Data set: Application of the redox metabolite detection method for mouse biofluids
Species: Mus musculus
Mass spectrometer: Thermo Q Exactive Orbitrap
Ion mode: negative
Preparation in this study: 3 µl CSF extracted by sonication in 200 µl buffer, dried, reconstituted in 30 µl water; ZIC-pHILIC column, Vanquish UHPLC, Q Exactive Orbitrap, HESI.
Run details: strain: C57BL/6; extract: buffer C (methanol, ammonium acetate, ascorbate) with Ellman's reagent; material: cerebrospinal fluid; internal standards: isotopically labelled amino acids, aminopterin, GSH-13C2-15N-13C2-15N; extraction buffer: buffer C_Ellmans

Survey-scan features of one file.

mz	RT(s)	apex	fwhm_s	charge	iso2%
390.037	536	8.6e4	16	-	-
566.040	536	8.5e4	24	-	-
419.010	536	8.4e4	4	-	-
393.049	537	7.2e5	9	1	1
501.217	537	2.4e5	19	-	-
557.058	537	4.7e4	34	-	-
174.963	538	7.8e5	6	-	-
571.054	538	6.5e5	31	-	-
257.981	538	6.3e5	6	1	16
88.040	538	2.2e5	18	-	-
392.053	538	2.1e5	15	-	-
307.989	538	2.0e5	6	-	-
259.984	538	1.9e5	4	-	-
515.232	538	1.8e5	6	1	-
110.025	538	1.4e5	207	-	-
264.161	538	1.3e5	18	-	-
286.919	538	1.2e5	7	-	-
381.025	538	1.2e5	7	-	-
331.072	538	1.1e5	4	-	-
276.987	538	9.8e4	6	-	-
534.958	538	9.1e4	9	1	-
175.052	539	5.8e5	7	-	-
143.035	539	1.8e5	31	-	-
377.043	539	1.5e5	7	-	-
587.027	540	5.0e4	36	-	-
359.066	540	4.1e4	28	-	-
572.059	542	2.0e5	4	-	-
339.960	542	1.6e5	4	-	-
392.065	542	1.2e5	4	-	-
533.059	543	8.2e4	7	-	-
565.037	544	4.3e5	22	-	-
570.998	544	4.2e5	7	-	-
437.020	544	3.9e5	6	-	-
234.992	544	3.8e5	17	-	-
426.938	544	3.0e5	7	-	-
260.993	544	1.9e5	4	-	-
374.054	544	1.7e5	13	-	-
278.052	544	1.5e5	4	-	-
550.061	544	1.5e5	4	-	-
351.039	545	4.1e4	18	-	-
257.981	545	5.4e5	7	1	12
386.066	545	1.8e5	18	-	-
543.060	546	4.1e4	22	-	-
563.986	546	3.9e4	16	1	-
124.007	547	7.2e5	19	-	-
157.014	547	5.8e5	16	-	-
73.029	547	5.0e5	22	-	-
198.990	547	4.5e5	6	-	-
83.014	547	4.2e5	30	-	-
277.944	547	4.0e5	4	-	-
365.036	547	3.6e5	4	-	-
372.031	547	3.6e5	4	-	-
396.972	547	3.3e5	7	-	-
88.012	547	3.1e5	9	-	-
441.181	547	3.1e5	6	-	-
350.050	547	2.8e5	10	-	-
322.022	547	2.5e5	7	-	-
535.075	547	2.3e5	7	-	-
363.074	547	1.7e5	4	-	-
393.013	548	6.1e5	9	1	-
551.056	548	2.1e5	4	-	-
544.061	548	1.6e5	4	-	-
86.001	550	6.8e5	16	-	-
197.007	551	5.3e5	22	-	-
231.062	551	2.7e5	9	-	-
396.998	551	2.4e5	4	-	-
233.155	551	2.3e5	4	-	-
339.960	551	1.8e5	4	-	-
354.065	551	1.7e5	4	-	-
131.035	553	5.0e5	12	-	-
300.040	553	3.1e5	14	-	-
549.058	553	2.8e5	20	-	-
369.057	553	1.8e5	7	-	-
375.015	553	1.7e5	4	-	-
373.029	553	1.2e5	14	-	-
229.977	554	6.2e5	20	-	-
257.981	554	5.3e5	6	-	-
389.014	554	4.1e5	14	-	-
128.035	555	6.7e5	28	-	-
573.031	555	2.9e5	19	1	-
231.062	555	2.2e5	4	-	-
309.019	555	1.7e5	9	-	-
279.233	555	1.5e5	4	-	-
306.985	557	6.8e5	3	1	9
570.998	557	4.3e5	4	1	-
227.202	557	2.6e5	243	-	-
88.004	557	2.0e5	230	-	-
151.040	557	1.8e5	310	-	-
72.993	557	1.7e5	6	-	-
392.052	557	1.4e5	4	-	-
261.149	557	1.4e5	4	-	-
433.005	557	1.2e5	4	-	-
539.023	557	1.1e5	4	-	-
127.051	558	6.2e5	15	-	-
265.148	558	1.7e5	9	-	-
426.938	560	2.6e5	3	-	-
396.971	560	1.8e5	9	-	-
374.054	560	1.3e5	4	-	-
260.993	560	1.1e5	4	-	-
226.018	560	1.1e5	32	-	-
570.047	560	1.0e5	6	-	-
276.988	560	1.0e5	4	-	-
258.985	560	8.1e4	4	-	-
382.965	560	7.6e4	4	-	-
386.066	561	1.6e5	9	-	-
376.041	561	1.5e5	17	-	-
259.984	561	1.2e5	4	-	-
369.057	561	1.6e5	11	-	-
235.170	561	1.3e5	8	-	-
392.064	561	1.1e5	4	-	-
282.252	561	1.1e5	8	-	-
223.028	561	1.1e5	223	-	-
371.067	561	7.0e4	7	-	-
299.044	561	6.6e4	4	-	-
419.010	561	6.2e4	4	-	-
408.004	561	6.0e4	4	-	-
331.072	561	5.9e4	8	-	-
254.006	561	5.9e4	7	-	-
389.003	561	5.8e4	4	-	-
373.028	561	4.8e4	8	-	-
121.030	563	3.7e5	121	-	-
175.088	563	3.2e5	4	-	-
278.998	563	1.9e5	20	-	-
95.980	563	1.8e5	330	-	-
305.052	563	9.2e4	3	-	-
390.037	563	7.0e4	13	-	-
595.014	563	6.9e4	3	-	-
231.062	563	6.7e4	4	-	-
265.083	563	6.0e4	6	-	-
377.043	563	5.5e4	6	-	-
284.268	563	5.5e4	9	-	-
126.020	563	5.4e4	18	-	-
387.067	563	4.5e4	12	-	-
382.063	563	3.9e4	4	-	-
340.204	563	3.9e4	4	-	-
119.035	564	2.8e5	65	-	-
80.965	564	2.3e5	287	-	-
201.021	564	1.9e5	12	-	-
212.002	564	1.0e5	116	-	-
123.902	564	7.7e4	7	-	-
161.046	564	7.4e4	36	-	-
579.040	564	5.5e4	33	-	-
228.205	564	4.9e4	17	-	-
409.009	564	4.4e4	9	-	-
267.233	564	4.2e4	11	-	-
261.073	564	4.1e4	11	-	-
232.946	564	3.6e4	4	-	-
327.034	566	2.4e5	13	-	-
100.986	566	1.3e5	9	-	-
587.049	566	1.2e5	12	-	-
249.150	566	7.8e4	5	-	-
204.015	566	7.0e4	10	-	-
128.007	566	6.7e4	9	-	-
250.145	566	6.1e4	4	-	-
332.063	566	5.7e4	6	-	-
390.049	566	4.5e4	9	-	-
277.056	566	4.3e4	4	-	-
337.998	567	2.5e5	15	-	-
389.034	567	3.0e5	16	-	-
93.035	567	1.9e5	287	-	-
175.050	567	1.5e5	4	-	-
279.939	567	1.2e5	18	-	-
278.947	567	9.6e4	17	-	-
337.089	567	9.4e4	12	-	-
407.045	567	8.8e4	17	-	-
321.047	567	8.5e4	30	-	-
228.997	567	7.1e4	17	-	-
278.002	567	6.6e4	8	-	-
135.945	567	6.3e4	24	-	-
172.025	567	4.8e4	6	-	-
408.048	567	4.1e4	4	-	-
137.025	567	4.1e4	56	-	-
206.031	567	4.0e4	9	-	-
338.073	567	3.7e4	6	-	-
325.998	567	3.6e4	7	-	-
306.985	569	3.1e5	5	1	-
345.044	569	6.5e4	16	-	-
152.035	569	5.6e4	291	-	-
194.991	569	5.2e4	14	-	-
259.984	569	5.1e4	6	-	-
251.052	570	1.8e5	15	-	-
129.092	570	1.7e5	214	-	-
168.013	570	1.0e5	100	-	-
175.041	570	6.6e4	8	-	-
173.082	570	4.4e4	26	-	-
232.946	570	3.9e4	14	-	-
149.010	570	3.6e4	29	-	-
186.953	572	6.2e4	11	-	-
603.044	572	5.1e4	12	-	-
183.103	572	3.7e4	11	-	-
306.985	573	8.1e5	4	1	7
257.981	573	6.1e5	3	1	26
175.033	573	3.3e5	15	-	-
426.938	573	1.5e5	5	-	-
138.986	573	1.1e5	6	-	-
570.998	573	1.1e5	5	1	11
349.042	573	1.1e5	21	-	-
200.986	573	7.2e4	20	-	-
260.993	573	6.8e4	5	-	-
229.987	573	5.8e4	2	-	-
350.995	573	5.7e4	15	-	-
321.985	573	5.5e4	2	-	-
197.977	573	5.3e4	17	-	-
350.976	573	4.9e4	3	-	-
416.948	573	4.9e4	2	-	-
399.981	575	8.3e4	11	1	-
286.919	575	1.4e5	18	1	44
149.097	575	4.6e4	98	-	-
458.903	576	1.8e5	19	1	50
111.009	576	7.0e5	14	-	-
115.076	576	4.1e5	88	-	-
225.099	576	9.2e4	12	-	-
320.063	578	9.9e4	18	1	-
227.071	578	4.0e4	21	-	-
197.021	579	1.1e5	20	-	-
294.083	579	6.6e4	15	-	-
135.971	581	5.2e5	69	-	-
257.981	581	4.0e5	4	-	-
426.938	581	2.2e5	4	1	11
570.998	581	2.0e5	3	1	-
358.047	581	2.0e5	3	-	-
393.049	581	1.4e5	3	-	-
295.885	581	1.2e5	5	-	-
259.984	581	1.0e5	3	-	-
332.063	581	1.0e5	4	-	-
260.993	581	7.6e4	5	-	-
297.883	581	6.9e4	30	-	-
302.052	581	4.4e4	13	-	-
93.019	581	4.2e4	9	-	-
369.004	582	4.8e4	15	-	-
152.060	582	2.8e5	15	-	-
174.041	582	1.2e5	17	-	-
104.035	582	1.2e5	17	-	-
366.068	582	8.9e4	21	-	-
156.943	582	5.2e4	27	-	-
137.036	582	4.4e4	29	-	-
122.968	582	3.9e4	26	-	-
226.997	584	3.6e4	18	-	-
175.033	585	1.4e5	11	-	-
213.982	585	1.2e5	38	-	-
96.977	585	1.1e5	8	-	-
197.996	585	5.4e4	17	-	-
146.046	585	3.8e4	21	-	-
306.985	587	4.5e5	3	1	8
257.981	587	2.6e5	3	1	11
426.938	587	1.1e5	4	-	-
259.984	587	8.1e4	3	-	-
89.024	587	6.9e5	14	-	-
197.978	587	5.1e4	21	-	-
220.147	587	4.2e4	21	-	-
144.030	587	3.9e4	55	-	-
261.073	588	2.1e5	15	1	-
506.059	588	6.2e4	12	-	-
169.087	588	4.7e4	24	-	-
185.118	588	3.6e4	21	-	-
307.065	590	4.0e4	9	-	-
137.041	591	2.4e5	15	-	-
503.055	591	5.5e4	12	-	-
93.019	591	3.7e4	6	-	-
427.959	593	2.1e5	29	-	-
428.950	593	1.2e5	23	1	-
380.048	593	4.3e4	27	-	-
191.028	593	3.6e4	14	-	-
379.966	594	2.8e5	26	-	-
183.971	594	1.3e5	35	-	-
131.083	594	8.9e4	14	-	-
174.089	594	5.4e4	16	-	-
290.991	594	5.0e4	32	-	-
172.143	594	4.4e4	15	-	-
99.009	596	6.8e5	9	-	-
335.976	596	3.1e5	26	1	-
289.983	596	1.1e5	21	-	-
147.024	596	5.5e4	10	-	-
252.994	596	4.6e4	18	-	-
93.019	596	4.1e4	11	-	-
171.007	597	2.4e5	12	-	-
443.979	597	6.6e4	21	-	-
365.010	597	5.5e4	33	-	-
363.034	597	4.8e4	9	-	-
164.981	597	4.5e4	57	-	-
241.145	597	3.5e4	6	-	-
381.981	599	3.6e5	35	1	-
306.986	599	7.0e5	4	1	-
257.982	599	4.3e5	4	-	-
218.031	599	2.2e5	57	-	-
127.999	599	1.4e5	50	-	-
155.000	599	1.4e5	40	-	-
239.115	599	1.3e5	15	1	-
374.042	599	1.0e5	4	-	-
259.985	599	1.0e5	4	-	-
570.998	599	9.5e4	4	-	-
266.981	599	9.5e4	15	2	-
138.986	599	9.3e4	6	-	-
288.975	599	7.1e4	20	-	-
229.976	599	6.9e4	4	-	-
359.043	599	6.7e4	4	-	-
332.063	599	6.1e4	6	-	-
191.028	599	6.1e4	9	-	-
376.041	599	5.9e4	5	-	-
337.041	599	5.8e4	22	-	-
260.993	599	5.7e4	5	-	-
147.036	599	5.0e4	7	-	-
116.960	599	3.8e4	21	-	-
392.052	599	3.6e4	4	-	-
431.077	599	3.5e4	16	-	-
227.961	600	1.8e5	28	-	-
117.019	601	4.9e5	50	-	-
191.010	601	7.7e4	15	-	-
185.082	601	4.7e4	252	-	-
380.969	601	4.0e4	21	-	-
135.030	603	8.1e5	10	-	-
243.481	603	1.0e5	17	-	-
154.981	603	8.9e4	22	-	-
200.974	603	6.1e4	21	-	-
221.182	603	3.6e4	11	-	-
390.037	606	5.4e5	17	-	-
375.038	606	4.3e5	4	-	-
504.009	606	4.2e5	18	1	-
306.985	606	4.0e5	4	-	-
71.014	606	3.3e5	32	-	-
425.003	606	2.4e5	18	-	-
393.049	606	2.0e5	5	1	-
277.018	606	1.5e5	16	-	-
311.982	606	1.4e5	18	1	-
420.072	606	1.4e5	16	1	-
443.014	606	1.4e5	18	-	-
191.028	606	9.4e4	15	-	-
426.939	606	9.1e4	3	-	-
301.018	606	8.6e4	29	-	-
103.004	606	7.2e4	43	-	-
487.021	606	7.2e4	19	-	-
129.024	606	6.8e4	14	-	-
343.016	606	6.6e4	22	-	-
522.019	606	5.9e4	10	-	-
586.993	606	5.5e4	4	-	-
88.040	606	4.4e4	107	-	-
283.007	606	4.1e4	31	-	-
93.019	606	3.9e4	9	-	-
638.052	606	3.8e4	13	-	-
381.049	606	3.7e4	15	-	-
382.955	606	3.5e4	27	-	-
392.036	607	2.5e5	16	-	-
274.104	608	1.9e5	12	1	-
210.029	608	8.7e4	13	-	-
217.016	608	7.5e4	26	-	-
102.028	608	6.4e4	30	-	-
231.000	608	4.2e4	20	-	-
150.002	608	3.9e4	236	-	-
370.004	609	3.8e4	17	-	-
419.068	610	8.1e5	17	-	-
408.047	610	6.8e5	17	-	-
405.029	610	3.9e5	33	-	-
115.076	610	3.8e5	25	-	-
441.050	610	2.7e5	25	1	5
426.058	610	2.5e5	16	-	-
130.999	610	1.8e5	31	-	-
502.980	610	1.6e5	17	-	-
251.017	610	1.4e5	30	1	-
294.994	610	1.3e5	37	1	-
619.041	610	1.1e5	20	1	-
191.011	610	1.1e5	20	-	-
358.994	610	9.7e4	25	-	-
520.991	610	8.0e4	17	-	-
263.017	610	7.8e4	26	1	-
191.013	610	7.3e4	13	-	-
313.004	610	6.3e4	24	-	-
317.049	610	6.2e4	27	-	-
655.061	610	5.2e4	18	1	-
439.014	610	4.1e4	17	-	-
347.043	610	3.9e4	16	-	-
185.009	610	3.6e4	28	-	-
89.024	612	7.5e5	69	1	-
423.040	612	5.6e5	27	1	-
83.014	612	4.6e5	27	1	-
152.981	612	3.7e5	47	-	-
343.029	612	3.2e5	33	1	-
164.057	612	2.5e5	22	-	-
208.046	612	1.1e5	26	-	-
147.024	612	9.3e4	15	-	-
147.035	612	8.2e4	22	-	-
393.037	612	5.5e4	17	-	-
184.977	612	5.1e4	28	-	-
385.052	612	4.5e4	16	-	-
169.087	612	4.4e4	61	-	-
505.031	612	4.4e4	17	1	-
118.999	612	4.0e4	24	-	-
379.050	612	3.9e4	14	-	-
113.061	612	3.6e4	70	-	-
281.028	613	2.4e5	31	-	-
361.039	613	2.0e5	29	1	-
112.012	614	1.5e5	28	-	-
88.012	614	1.4e5	23	-	-
299.038	614	1.2e5	27	1	-
637.051	614	8.2e4	26	-	-
92.022	614	6.8e4	373	-	-
146.018	614	6.8e4	56	-	-
129.025	614	6.0e4	7	-	-
147.038	614	4.5e4	13	-	-
191.032	614	4.5e4	13	-	-
851.063	614	3.5e4	29	-	-
